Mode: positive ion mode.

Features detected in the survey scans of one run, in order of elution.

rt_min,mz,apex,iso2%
2.14,265.954,2.0e4,-
2.14,540.612,9.0e3,-
2.14,304.645,6.2e3,-
2.14,269.948,6.0e3,-
2.14,405.210,5.7e3,-
2.14,822.410,5.4e3,-
2.14,405.201,4.7e3,-
2.14,154.001,4.3e3,-
2.14,304.629,2.9e3,-
2.14,1233.551,2.9e3,-
2.14,818.367,2.8e3,-
2.14,821.892,2.4e3,-
2.16,810.341,8.4e3,-
2.16,307.989,4.7e3,-
2.16,405.460,4.7e3,-
2.16,1279.557,3.1e3,-
2.16,203.096,3.0e3,-
2.16,1127.695,2.2e3,-
2.19,984.313,3.0e3,-
2.19,235.185,2.4e3,-
2.24,203.089,1.9e3,-
2.27,154.001,5.0e3,-
2.27,834.910,4.6e3,-
2.27,154.999,3.3e3,-
2.30,265.954,1.5e4,-
2.30,1114.520,3.0e3,-
2.30,821.391,2.5e3,-
2.30,310.007,2.2e3,-
2.36,267.951,1.6e4,-
2.36,1107.706,2.9e3,-
2.36,1217.644,1.4e3,-
2.39,154.000,3.8e3,-
2.42,811.343,2.1e3,-
2.42,305.148,2.0e3,-
2.42,188.018,1.8e3,-
2.47,311.001,2.4e4,-
2.47,312.998,8.3e3,-
2.47,377.041,6.6e3,-
2.47,1081.222,4.4e3,-
2.49,309.986,2.4e3,-
